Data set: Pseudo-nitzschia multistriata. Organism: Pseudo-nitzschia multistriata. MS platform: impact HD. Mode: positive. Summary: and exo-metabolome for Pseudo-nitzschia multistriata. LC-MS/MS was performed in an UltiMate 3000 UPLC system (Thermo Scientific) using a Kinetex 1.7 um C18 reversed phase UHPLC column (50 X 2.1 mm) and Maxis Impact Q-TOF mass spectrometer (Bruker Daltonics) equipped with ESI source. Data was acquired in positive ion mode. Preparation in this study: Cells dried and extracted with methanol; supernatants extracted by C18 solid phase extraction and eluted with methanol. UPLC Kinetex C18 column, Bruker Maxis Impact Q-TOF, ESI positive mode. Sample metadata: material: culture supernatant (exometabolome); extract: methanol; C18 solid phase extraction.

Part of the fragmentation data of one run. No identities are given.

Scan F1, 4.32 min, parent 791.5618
strong (>30%): 133.0506 177.0829 789.5530
medium (5-30%): 89.0153 113.0201 117.0526 144.0428 166.0595 188.0785 199.1007 221.1155 283.1588 321.1906 341.3304 377.2054 421.2319 788.5356 788.5925 789.4460
weak (<5%): 85.0580 87.0006 131.0345 134.0531 135.0647 175.0672 223.1275 239.1285 265.1481 269.2284 275.1805 309.1755 385.3602 745.4323 757.3983 787.5347 787.5832

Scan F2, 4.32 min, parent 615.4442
strong (>30%): 615.4453
medium (5-30%): 239.1435 613.4407
weak (<5%): 109.0598 133.0513 139.0385 153.0948 161.1048 163.0827 175.0815 177.0789 191.0830 191.1162 209.0578 219.1495 223.0725 237.1290 241.1960 249.1283 250.1342 255.1035 283.1720 283.2437 298.2663 311.2835 312.2820 313.2841 315.1805 327.1981 399.2549 413.2784 433.2234 581.4452 612.3506 612.4446 613.3450

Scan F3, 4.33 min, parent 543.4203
strong (>30%): 543.4208
medium (5-30%): 541.4058
weak (<5%): 83.0393 89.0163 123.0457 135.0818 139.0769 141.0549 146.9594 149.1009 151.0430 175.0845 175.1165 179.0425 181.0575 193.0954 197.0569 207.0659 209.0913 221.0949 239.0650 247.1174 249.1260 255.1388 295.1354 295.2072 307.1767 331.1724 385.2901 511.3954 539.3905 540.3937 540.4258

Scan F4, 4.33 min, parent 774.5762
strong (>30%): 89.0161 133.0504 177.0842 269.2281 275.1823 299.0471 355.0562 771.5084 771.5652 772.5655 774.5679
medium (5-30%): 111.0789 166.0613 173.0675 175.0816 199.1415 221.1191 223.0407 229.1342 231.1540 255.1557 255.2115 273.1663 283.1569 317.2018 338.3286 356.0571 359.0166 361.2299 368.2482 377.2052 429.0806 443.2634 463.2574 771.4450 772.5181

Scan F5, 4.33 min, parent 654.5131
strong (>30%): 241.1957 297.2610 311.2792 325.2572 622.4647 651.4288 652.4525
medium (5-30%): 89.0163 124.0530 133.0274 133.0518 144.0128 149.0621 161.0672 163.0798 175.0827 205.1342 219.1131 219.1466 228.9494 235.0541 242.2002 245.2078 261.1064 269.2326 275.1819 281.1535 298.2598 299.2361 309.2647 326.2610 338.3293 368.2547 377.2212 623.4739 652.3750

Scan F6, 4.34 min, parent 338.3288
strong (>30%): 256.2437
medium (5-30%): 257.2472 338.3288
weak (<5%): 88.0315 102.0504 116.0681 258.2508 297.2756 298.2935

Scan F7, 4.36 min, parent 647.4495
strong (>30%): 645.4922 647.4509
weak (<5%): 95.0414 137.0606 170.0521 177.0977 179.0768 197.0915 325.2625 403.2344 443.2928 532.4175 609.4330 644.4195 644.4681 645.3677

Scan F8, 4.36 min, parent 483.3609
strong (>30%): 483.3609
medium (5-30%): 105.0293 149.0637 191.0781 371.2325 375.2031 481.2566 481.3838
weak (<5%): 67.0062 102.9982 106.0333 121.0260 121.0641 125.0196 127.0723 133.0474 135.0452 135.0807 137.0218 149.0984 150.0669 177.0596 184.0241 192.0841 193.0582 199.0649 255.1035 256.2426 277.1235 283.2423 287.1240 295.1344 311.1766 365.1781 372.2265 480.3690

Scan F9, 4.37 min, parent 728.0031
strong (>30%): 89.0146 118.0109 133.0504 177.0830 227.1787 255.2101 269.2286 273.1656 511.3245 685.4380 686.4424 724.5079 725.4645 725.5170
medium (5-30%): 86.9989 102.9983 111.0789 131.0346 134.0565 163.0758 175.0717 199.1416 219.1099 229.1357 247.1492 255.1567 268.2173 275.1831 291.1867 295.2478 317.1973 335.2087 353.2902 529.3367 687.4514 725.3150

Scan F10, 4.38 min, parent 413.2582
strong (>30%): 188.9886 301.1258 413.2577
medium (5-30%): 170.9751 302.1294
weak (<5%): 113.0170 171.9798 178.0639 189.9951 195.0683 303.1329 319.1406 356.2104 371.1609 410.2947 410.4686 411.3307

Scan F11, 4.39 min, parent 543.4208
strong (>30%): 541.4048 543.4208
weak (<5%): 95.0416 101.1392 137.0617 139.0434 149.0615 151.0576 161.1037 193.0949 207.0696 212.1396 228.0282 313.1858 371.2307 413.3179 511.3923 540.4313 541.3325

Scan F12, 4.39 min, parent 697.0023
strong (>30%): 115.0361 117.0528 129.0560 133.0503 175.1037 177.0841 233.1508 241.1953 313.1819 325.2627 389.2395 447.2879 695.4747 695.5002
medium (5-30%): 99.0412 102.9984 255.1337 269.2325 275.1801 291.1983 309.1541 309.2659 326.2626 331.1960 381.2545 448.2909 505.3267 506.3305 561.3483 563.3782 621.4204 679.4668 681.5050 693.4503 694.4807 694.5354

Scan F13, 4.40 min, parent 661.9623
strong (>30%): 659.4694
medium (5-30%): 86.9995 89.0140 117.0542 131.0352 133.0490 177.0581 177.0830 195.1029 221.1198 237.1292 457.3118 551.3283 607.3932 658.5017
weak (<5%): 123.0441 144.0420 149.0998 161.0869 239.1305 239.2111 247.2192 271.0944 296.1541 331.1633 333.1940 377.2029 378.2049 417.2057 439.1965 495.2645 496.2638 599.4188 608.3945 660.2949 660.3686

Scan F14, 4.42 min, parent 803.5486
strong (>30%): 283.2458
medium (5-30%): 245.1333 255.2119 256.2150 284.2494 289.1629 800.5929 801.5935
weak (<5%): 89.0151 133.0297 133.0502 161.0648 175.0823 177.0816 187.0854 205.0970 219.1149 227.1212 237.0919 246.1348 285.2516 290.1661 307.1750 333.1917 377.2259 527.3186 765.5557 766.5621 775.5364 803.5462

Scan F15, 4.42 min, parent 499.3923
strong (>30%): 497.3758 499.3925
weak (<5%): 105.0258 139.0395 139.0792 149.0618 151.1184 161.1022 177.0259 181.0561 199.0658 255.1400 265.1234 293.1217 385.2489 465.3426 496.2979 496.3558 497.2627

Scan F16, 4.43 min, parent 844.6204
strong (>30%): 283.2458
medium (5-30%): 133.0509 161.0649 245.1322 284.2491 289.1623 844.6183
weak (<5%): 89.0154 143.0735 147.0472 177.0838 205.0944 227.1194 231.1515 246.1348 255.2111 256.2164 285.2522 290.1676 307.1740 333.1945 377.2204 571.3512 809.5838 841.5308 842.5643

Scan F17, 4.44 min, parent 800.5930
strong (>30%): 283.2455
medium (5-30%): 245.1324 284.2493 289.1628 800.5924
weak (<5%): 89.0162 133.0502 161.0649 177.0853 189.0630 205.0961 227.1196 246.1341 255.2122 285.2532 290.1656 333.1937 377.2222 527.3179 765.5521 766.5585

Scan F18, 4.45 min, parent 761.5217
strong (>30%): 761.5208
medium (5-30%): 255.2121 283.2467 284.2489
weak (<5%): 89.0164 161.0656 175.0807 237.0909 256.2155 257.2197 285.2513 293.1547 447.2869 505.3295 577.3315 589.3315 731.5099 732.5131 733.5114 758.5718 759.5082

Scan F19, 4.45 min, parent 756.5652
strong (>30%): 283.2457
medium (5-30%): 255.2119 284.2489 289.1628 756.5627
weak (<5%): 133.0510 143.0724 161.0651 227.1202 245.1321 285.2509 290.1660 333.1939 377.2212 483.2917 721.5276 722.5297

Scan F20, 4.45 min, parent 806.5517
strong (>30%): 806.5508
medium (5-30%): 255.2088 321.1918 803.5361 804.5380
weak (<5%): 89.0143 123.0423 131.0350 133.0497 161.0621 169.1644 175.0976 177.0834 186.0611 193.0937 213.2001 219.1523 223.1116 257.2245 271.1428 281.2259 283.2448 284.2473 285.2549 291.1400 293.1949 308.2167 322.1937 333.1461 337.2241 365.2180 371.2309 411.3195 551.3157 771.4166 775.5312

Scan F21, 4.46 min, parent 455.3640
strong (>30%): 453.3487 455.3646
weak (<5%): 197.0877 240.2139 341.2178

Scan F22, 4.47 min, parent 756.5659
strong (>30%): 283.2455
medium (5-30%): 245.1325 284.2495 289.1629
weak (<5%): 89.0158 117.0525 133.0509 143.0729 161.0638 177.0835 189.0646 205.0981 227.1194 246.1352 255.2128 271.1536 285.2528 290.1659 307.1765 333.1911 377.2234 411.3407 483.2917 484.2891 721.5280 722.5306 753.5150 753.6161 754.5054 756.5641

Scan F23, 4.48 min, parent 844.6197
strong (>30%): 133.0501 245.1321 283.2460 289.1634
medium (5-30%): 89.0160 133.0304 161.0658 177.0835 187.0852 205.0975 246.1349 255.2110 269.2286 271.1518 284.2493 290.1679 333.1917 553.3352 554.3356 571.3461 844.6233
weak (<5%): 86.9999 131.0340 134.0562 162.0673 175.0741 221.1133 227.1212 229.1359 273.1642 285.2521 291.1760 377.2227 487.2902 572.3595 841.5451

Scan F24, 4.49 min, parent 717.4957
strong (>30%): 717.4940
weak (<5%): 89.0151 115.0383 117.0523 133.0498 175.0820 175.1038 179.0759 205.0963 209.0911 219.1133 227.1085 233.1592 237.0941 255.2122 256.2159 283.2475 284.2495 285.2517 321.1965 339.2375 371.2277 389.2415 397.2118 463.2605 519.2893 621.4187 680.4644 687.4786 714.5246 715.3932 715.5068

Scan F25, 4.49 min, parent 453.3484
strong (>30%): 453.3475
medium (5-30%): 197.0873 341.2124 371.1518
weak (<5%): 101.0174 108.0467 119.0480 123.0032 123.0420 123.0788 125.0673 125.9989 144.0141 149.0975 198.1247 209.0560 253.0869 255.1427 263.0997 291.1354 312.3101 327.2035 451.1996 451.3273 451.3705

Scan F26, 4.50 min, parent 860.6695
strong (>30%): 89.0157 133.0503 177.0830 269.2291 860.6696
medium (5-30%): 87.0003 117.0534 175.0801 219.1150 221.1142 253.2684 265.1462 270.2332 297.2627 298.2658 341.3290 385.3574 843.6471 844.6520 858.6367
weak (<5%): 85.0570 97.0588 111.0768 113.0925 127.1110 131.0336 134.0537 141.1301 161.0650 161.0861 169.1640 178.0869 289.1655 297.3007 309.1760 591.3546

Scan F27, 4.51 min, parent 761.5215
strong (>30%): 761.5216
weak (<5%): 89.0145 155.0378 161.0648 171.0338 184.0451 200.0760 243.0996 245.1319 283.2457 284.2482 422.2211 454.2129 505.2711 731.5084 732.5157 758.5397 759.5153

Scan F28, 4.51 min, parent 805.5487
strong (>30%): 805.5497
medium (5-30%): 255.2132 802.6049 803.5656
weak (<5%): 89.0152 133.0305 133.0508 144.0133 153.0600 161.0628 175.0837 177.0614 177.0871 191.0785 221.1207 225.1036 229.1360 233.1298 247.1488 255.1545 256.2167 269.2265 270.2330 271.2362 273.1638 283.2471 284.2503 309.2629 709.4783 713.4424 775.5262 776.5230 777.5388 801.6041 802.4998 802.5551

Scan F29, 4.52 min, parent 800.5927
strong (>30%): 255.2118 269.2289 283.2469
medium (5-30%): 89.0154 133.0498 161.0665 177.0844 191.0807 245.1319 247.1476 256.2158 270.2330 284.2502 289.1628 291.1792 797.5532 800.5942
weak (<5%): 117.0520 125.0969 147.0641 165.0598 173.0672 175.0712 175.1019 184.0457 205.0978 229.1346 255.1499 273.1673 277.1599 297.2651 311.2788 335.2051 527.3268 797.4765 798.5384

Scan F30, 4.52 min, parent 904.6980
strong (>30%): 269.2290 297.2628
medium (5-30%): 89.0158 133.0516 169.1659 175.0811 177.0822 219.1517 249.1266 270.2328 298.2654 305.1944 313.2617 821.6042 901.6246 902.6031 902.6667
weak (<5%): 111.0778 131.0331 161.0658 161.0895 175.0460 178.0904 202.1040 219.1136 221.1162 245.1335 263.1500 265.1450 289.1693 290.1696 306.2000 307.1714 309.2665 337.1797 822.5902
